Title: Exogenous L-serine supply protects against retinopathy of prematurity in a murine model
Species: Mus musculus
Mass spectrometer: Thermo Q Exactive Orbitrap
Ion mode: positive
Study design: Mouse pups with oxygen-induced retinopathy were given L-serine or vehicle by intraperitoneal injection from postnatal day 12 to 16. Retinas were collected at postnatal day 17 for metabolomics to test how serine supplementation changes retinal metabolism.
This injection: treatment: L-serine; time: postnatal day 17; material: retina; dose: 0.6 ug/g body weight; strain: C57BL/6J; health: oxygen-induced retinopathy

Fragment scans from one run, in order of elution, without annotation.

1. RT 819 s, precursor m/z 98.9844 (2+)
61.2310 266
61.4936 232
62.2151 310
62.7036 261
63.1143 231
64.0906 237
65.5915 210
78.3287 237
78.3595 381
84.6791 222
92.6580 226
98.9844 999
100.6468 215
115.5394 280

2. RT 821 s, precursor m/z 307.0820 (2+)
56.0502 158
58.8029 120
61.0988 148
61.3624 123
62.2144 134
62.5673 132
69.8948 120
76.0398 200
78.3617 135
84.0449 999
84.6810 156
88.4600 145
130.0497 435
215.3848 271

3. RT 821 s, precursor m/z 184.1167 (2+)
56.0501 57
58.0657 38
59.0736 32
60.0814 299
62.2970 35
71.0736 237
86.0969 999
98.9845 402
125.0000 478

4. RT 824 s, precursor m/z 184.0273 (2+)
56.0502 56
58.0658 46
60.0814 294
71.0735 270
86.0969 999
98.9846 392
104.1071 45
124.9999 478

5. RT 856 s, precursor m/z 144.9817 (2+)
57.4630 142
62.5694 154
62.9297 999
65.1629 155
69.8671 172
69.8951 146
78.3278 158
78.3564 169
84.6799 276
88.4587 170
100.6474 167
102.0897 150
121.9662 786
157.2597 160

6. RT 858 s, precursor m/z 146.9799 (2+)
61.6266 545
62.1618 472
62.2158 556
64.5177 428
64.9278 774
69.0339 734
69.8926 518
69.8963 482
78.3585 661
84.6849 466
88.4613 451
100.6450 519
115.5375 541
123.9643 999

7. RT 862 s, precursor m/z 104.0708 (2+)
60.0814 503
62.0944 247
62.2165 238
62.5686 208
62.9297 497
69.0341 464
69.8951 265
78.3581 365
84.6814 231
86.0606 194
87.0445 999
87.2662 206
88.4623 199
100.6483 198

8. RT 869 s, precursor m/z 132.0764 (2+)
61.2289 286
61.4940 328
61.8937 277
62.2155 431
62.7087 270
62.8417 357
66.5581 302
69.8941 421
78.3583 423
84.6832 395
88.4588 328
90.0552 999
100.6448 332
132.0760 602

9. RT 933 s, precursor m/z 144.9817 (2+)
57.3423 152
60.0624 178
60.8377 173
61.4945 151
62.7048 181
62.7304 179
62.9297 999
65.5252 181
78.3612 208
86.8213 195
88.4617 164
100.6490 203
121.9664 796
133.9956 180

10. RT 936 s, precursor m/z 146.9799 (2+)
59.6799 269
60.4475 294
61.4948 373
62.2965 308
62.8400 308
64.9279 999
69.0340 492
69.8667 272
78.3576 276
84.6856 338
88.4585 349
100.6458 276
123.9639 689
133.9942 270

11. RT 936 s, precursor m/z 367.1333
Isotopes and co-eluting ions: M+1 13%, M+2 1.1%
55.9912 473
60.0619 999
66.0388 525
144.9133 455
180.9380 495

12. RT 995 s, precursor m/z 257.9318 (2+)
51.8118 185
54.0338 185
61.2286 226
61.2314 251
62.2166 306
63.2538 190
78.3282 242
78.3552 277
84.6849 240
88.4587 251
100.6438 232
115.5385 234
167.0150 205
213.0950 999

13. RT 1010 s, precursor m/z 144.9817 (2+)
58.8032 137
60.8364 139
62.1625 151
62.2164 183
62.7299 125
62.9297 999
63.8111 204
64.0914 129
65.0910 139
78.3582 225
84.6805 175
115.5419 129
121.9664 721
133.9964 181

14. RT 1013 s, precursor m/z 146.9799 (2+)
60.1900 424
60.4464 366
61.7597 350
62.4317 342
62.5693 385
63.1170 353
63.8100 377
64.9278 999
67.9200 350
69.0340 761
78.3288 468
84.6812 643
100.6502 413
123.9642 992

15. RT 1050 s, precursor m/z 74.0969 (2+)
57.0453 31
58.4956 35
60.4455 33
61.6257 31
62.2149 37
64.8030 40
67.7678 34
69.8663 32
69.8920 45
74.0970 999
78.3561 69
82.1314 34
84.6832 34
88.4563 46

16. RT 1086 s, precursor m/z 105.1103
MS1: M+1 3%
58.0660 69
59.0692 65
60.0814 324
61.0847 479
105.1106 999

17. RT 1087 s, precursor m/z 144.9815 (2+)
56.8066 150
61.2291 136
61.4934 179
62.0948 125
62.2171 129
62.2961 193
62.8403 144
62.9296 999
69.8926 131
78.3550 148
84.6828 218
88.4580 192
121.9660 837
157.2564 125

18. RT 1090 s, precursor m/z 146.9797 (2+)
58.3104 298
61.6250 313
62.2177 315
63.6707 384
64.5184 338
64.9278 999
69.0341 726
78.3277 300
78.3570 330
84.6811 298
88.4593 433
100.6486 351
123.9643 967
131.0637 288

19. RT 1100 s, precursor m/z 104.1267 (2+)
58.0658 178
59.0736 39
60.0814 999

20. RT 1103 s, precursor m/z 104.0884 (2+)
58.0658 169
59.0736 41
60.0814 999

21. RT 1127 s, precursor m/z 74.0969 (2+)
60.2544 41
61.4282 40
62.0934 42
62.2147 54
62.5697 42
62.7273 39
63.8119 43
74.0970 999
78.3246 38
78.3563 91
84.1578 41
84.6793 55
87.7174 39
88.4579 51

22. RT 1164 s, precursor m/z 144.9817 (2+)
60.8354 173
62.0938 158
62.2156 161
62.7069 187
62.9297 772
64.5178 164
69.8932 203
78.3576 238
84.6858 207
88.4583 219
90.4258 154
97.4984 157
100.6453 210
121.9665 999

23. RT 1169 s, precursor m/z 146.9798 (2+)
62.2165 315
62.7074 350
64.9276 999
69.0340 455
78.3580 576
84.6821 380
88.4561 347
88.4615 309
90.7293 270
97.2367 274
100.6454 331
115.5406 403
123.9643 740
157.2623 302

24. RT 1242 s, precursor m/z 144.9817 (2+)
58.3091 177
61.3601 168
61.8941 274
62.2161 275
62.9297 999
63.3918 266
69.8945 194
78.3572 196
78.3621 171
84.6822 201
88.4604 202
115.5383 177
121.9662 817
134.0013 180

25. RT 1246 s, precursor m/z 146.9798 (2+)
59.1762 378
61.0988 334
61.8943 368
62.2174 313
64.0911 383
64.9280 825
69.0342 393
70.7756 285
78.3558 531
84.6831 398
97.4995 306
115.5373 352
123.9650 999
157.2643 287

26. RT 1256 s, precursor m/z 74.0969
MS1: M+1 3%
55.9624 27
56.8683 27
58.3102 35
62.0955 28
62.2175 52
62.7088 34
62.9769 25
63.3918 30
65.4770 24
69.8949 26
74.0970 999

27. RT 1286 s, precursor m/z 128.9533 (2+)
62.2162 363
62.2969 337
62.9825 636
69.8948 427
78.3272 240
78.3589 449
84.6813 292
88.3991 233
88.4594 464
91.9772 257
93.8956 221
100.6464 265
128.9534 999
134.0011 275

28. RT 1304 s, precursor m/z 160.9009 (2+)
50.9431 432
59.1768 493
59.8067 536
60.7070 581
61.3624 590
62.2168 887
63.3933 731
63.8104 560
67.4627 407
78.3594 688
84.6850 528
88.4598 596
100.6467 539
160.9018 999

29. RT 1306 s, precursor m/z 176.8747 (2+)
60.8369 104
61.7607 96
62.0939 170
62.2170 131
66.4091 110
67.9225 95
69.8947 104
78.3273 96
78.3565 165
84.6852 161
88.4590 122
91.6847 118
133.9947 97
176.8752 999

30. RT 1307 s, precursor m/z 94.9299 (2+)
60.3180 329
60.5762 306
61.4933 361
62.0963 366
62.2171 448
63.8110 313
69.8942 305
78.3579 540
84.6871 428
86.5996 363
88.8545 320
89.7862 315
92.1700 323
94.9299 999

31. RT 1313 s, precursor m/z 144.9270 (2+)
59.0526 186
59.4271 181
60.4473 233
61.2301 255
62.2166 261
62.7316 174
62.9297 999
62.9794 181
63.2550 192
78.3594 234
84.6857 273
88.4601 194
121.9663 875
144.9270 324

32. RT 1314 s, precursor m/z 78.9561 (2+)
57.0867 409
60.1908 438
60.3186 433
60.7061 591
60.8367 420
61.7604 507
62.0951 456
62.1620 541
62.2167 666
78.9563 999
84.6834 754
85.9386 428
88.4572 501
90.7298 460

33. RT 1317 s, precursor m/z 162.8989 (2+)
60.4481 334
60.5770 259
60.7074 285
61.6272 277
62.0266 291
62.2180 306
64.2335 273
78.3608 414
84.5194 257
84.6833 276
88.4600 287
92.4125 231
114.9509 257
162.8995 999

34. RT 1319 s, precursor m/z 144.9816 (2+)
62.2173 296
62.2959 219
62.7049 247
62.9297 999
63.5309 303
69.8670 205
69.8917 238
78.3270 245
78.3566 287
88.4580 343
100.6459 325
120.0962 215
121.9664 936
157.2607 250

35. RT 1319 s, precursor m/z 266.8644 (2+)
60.4468 83
61.2289 61
62.4316 62
63.1164 82
64.6602 61
78.3586 86
84.6837 65
86.1576 63
88.4581 60
100.6500 55
115.5394 62
144.9270 185
160.9011 999
212.9124 264

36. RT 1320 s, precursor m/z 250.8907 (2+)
54.0328 38
61.2299 40
62.7286 38
69.8934 52
71.4371 36
78.3600 62
84.6848 58
88.4581 54
100.6478 60
103.8841 38
128.9532 59
144.9273 999
157.2619 37
215.3485 105

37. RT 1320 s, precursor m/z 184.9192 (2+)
60.7067 368
62.2162 257
62.2194 226
62.2973 294
63.3914 223
69.8929 235
78.3596 424
81.1137 275
88.4583 297
91.6862 230
100.6486 358
122.4981 220
133.9986 318
144.9273 999

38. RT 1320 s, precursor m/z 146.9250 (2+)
59.3016 379
61.7599 354
62.2168 327
62.7068 440
63.2529 460
64.5168 342
64.9278 916
78.3571 432
84.6843 485
88.4605 408
100.6447 317
115.5405 363
123.9641 999
157.2636 380

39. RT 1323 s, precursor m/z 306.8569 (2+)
61.2288 70
61.3798 61
62.2160 100
62.2970 70
62.7311 63
63.8096 69
78.3590 102
84.6841 97
144.9269 197
157.2634 67
160.9010 999
214.4631 152
214.4877 113
306.8563 71

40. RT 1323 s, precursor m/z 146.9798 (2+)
58.9256 475
59.0515 445
60.7065 402
61.4948 639
62.2176 770
62.9794 406
64.0921 415
64.9279 999
78.3273 400
78.3579 536
88.4593 450
100.6467 449
123.9643 942
157.2615 608

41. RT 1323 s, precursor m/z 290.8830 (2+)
58.8025 41
62.2169 52
69.8958 43
78.3601 52
84.6823 45
88.4605 38
100.6474 48
115.5375 50
128.9531 83
144.9273 999
216.0852 117
227.4275 42
250.8919 40
290.8835 79

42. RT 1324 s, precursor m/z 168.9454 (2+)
62.1632 148
62.2177 166
62.2958 204
62.7045 131
63.2547 127
64.0905 169
78.3599 165
83.7914 147
84.6834 171
88.4601 177
102.7950 130
128.9534 999
138.0023 143
157.2627 146

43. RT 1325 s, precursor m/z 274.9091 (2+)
61.8932 39
62.0964 41
62.2184 48
62.9824 58
69.8943 44
78.3598 49
84.6847 71
100.6458 40
128.9535 999
133.9993 47
212.7338 139
212.7585 59
234.9172 75
274.9086 80

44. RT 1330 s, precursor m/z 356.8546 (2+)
57.4631 270
59.9340 204
60.8383 227
61.2305 329
61.6263 206
63.5308 282
67.3110 210
78.3550 216
78.3594 208
88.4592 330
144.9274 528
211.4615 999
211.4869 669
302.9762 321

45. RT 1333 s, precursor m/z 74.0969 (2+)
55.6738 37
56.5165 38
58.3097 46
60.4477 40
60.5766 58
61.2303 42
62.2168 65
62.7077 57
64.5173 55
67.1065 38
74.0970 999
78.3564 53
83.3402 47
88.4566 39

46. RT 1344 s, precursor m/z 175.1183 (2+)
59.3011 86
60.0563 490
62.0272 80
63.2523 70
63.2555 82
70.0657 999
78.3611 77
83.7894 86
84.6839 88
88.4613 79
106.5671 67
116.0708 283
134.0025 74
175.1189 434

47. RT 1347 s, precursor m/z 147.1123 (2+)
59.0518 420
60.4471 333
61.8269 265
62.0273 272
62.2174 374
62.2958 340
65.6723 260
69.8931 352
78.3568 499
84.0812 999
84.6852 426
88.4557 331
149.3078 270
157.2607 314

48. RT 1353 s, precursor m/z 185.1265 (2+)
62.0939 61
63.2547 69
64.0508 455
64.8025 66
75.0761 999
77.0918 67
78.3580 94
84.6838 89
88.4614 75
100.6452 59
122.0846 223
138.1060 62
167.1031 111
185.1268 443

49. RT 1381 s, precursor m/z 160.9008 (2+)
60.4480 453
61.6266 369
62.0949 333
62.2149 394
63.1156 448
69.0111 420
78.3615 335
79.5335 334
84.6796 320
84.6845 319
87.7186 338
115.5454 367
130.0416 330
160.9013 999

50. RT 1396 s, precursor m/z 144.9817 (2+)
61.0997 196
62.0943 169
62.5677 181
62.9296 999
63.8098 191
69.8927 242
78.3287 157
84.6844 263
88.4591 269
100.6440 169
115.5394 204
121.9661 801
133.9935 180
157.2638 191

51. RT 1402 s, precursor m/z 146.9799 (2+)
57.5827 501
60.4475 515
60.8373 481
62.2140 546
62.7035 606
63.5308 474
64.9278 999
69.0340 591
69.8942 477
78.3596 832
84.6819 551
88.4615 578
115.5437 503
123.9641 803

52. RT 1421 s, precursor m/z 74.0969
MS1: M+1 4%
50.9909 23
51.3334 26
56.3991 29
56.5376 27
59.1759 25
61.0994 35
61.3601 28
62.5675 30
62.7044 29
68.0758 29
69.8932 34
71.6181 30
74.0970 999

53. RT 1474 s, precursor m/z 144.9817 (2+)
55.9399 134
60.4470 153
60.7066 169
61.4951 189
61.8922 142
62.2130 130
62.7053 162
62.9297 999
62.9791 164
78.3563 210
84.6848 161
88.4584 257
89.1117 134
121.9664 880

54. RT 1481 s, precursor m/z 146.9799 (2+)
61.0983 429
61.2302 561
62.0953 510
62.2142 667
62.4328 459
64.9276 673
69.0342 760
69.8949 521
78.3582 665
84.6794 441
84.6844 394
88.4579 460
115.5376 410
123.9643 999

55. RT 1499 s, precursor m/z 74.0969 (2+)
59.8071 32
60.1893 45
62.2176 54
62.2983 36
62.5686 64
62.7513 33
63.6711 32
74.0970 999
78.3278 33
78.3563 30
78.3604 31
82.7480 32
84.6839 48
88.4616 35

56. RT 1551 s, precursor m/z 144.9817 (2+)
58.3102 193
62.2149 245
62.4326 193
62.9297 973
63.8107 210
64.0921 198
69.8953 190
78.3600 355
84.6798 229
88.4606 248
100.6478 224
115.5384 231
121.9663 999
133.9952 196

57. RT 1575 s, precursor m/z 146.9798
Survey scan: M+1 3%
61.8934 773
64.0912 614
64.9279 967
68.0164 501
69.0339 999
77.9755 484
89.0897 474
92.9096 499
123.9643 875

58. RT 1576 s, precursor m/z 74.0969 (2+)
56.1096 27
59.6809 32
60.1902 25
60.4468 30
60.8374 25
62.4341 26
62.7292 32
63.5320 24
65.5265 26
74.0970 999
78.3593 42
84.4262 28
84.6829 36
88.4591 45

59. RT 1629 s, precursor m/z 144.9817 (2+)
59.1755 211
61.8943 210
62.1617 253
62.2137 221
62.9297 864
63.3913 239
69.8924 207
70.7770 249
78.3594 362
84.0015 196
84.6793 294
100.6482 215
121.9661 999
133.9971 337

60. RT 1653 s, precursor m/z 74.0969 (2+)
57.1043 27
60.5767 33
61.4940 46
62.2148 28
62.7314 25
63.8099 26
64.0913 23
67.9223 27
69.8931 34
74.0970 999
78.3600 33
84.6818 31
85.7212 24
88.4591 35

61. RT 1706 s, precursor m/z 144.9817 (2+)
58.3099 215
61.6262 393
62.2162 397
62.9297 935
69.8946 235
78.3266 212
78.3596 346
84.6829 303
88.4609 277
100.6493 265
121.9664 999
128.6754 230
134.0002 220
157.2639 320

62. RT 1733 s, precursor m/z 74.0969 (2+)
60.3196 33
60.9685 35
61.8942 37
62.0955 36
62.2143 41
62.2984 33
64.0919 32
67.6160 31
74.0970 999
78.3573 45
83.7893 29
84.6831 34
88.4001 38
88.4592 47

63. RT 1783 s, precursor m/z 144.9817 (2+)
60.3190 264
62.0939 338
62.2146 414
62.9296 999
63.2535 248
64.5163 245
69.8942 284
76.6896 240
78.3565 343
84.6802 301
88.4599 237
115.5387 261
121.9661 791
157.2589 303
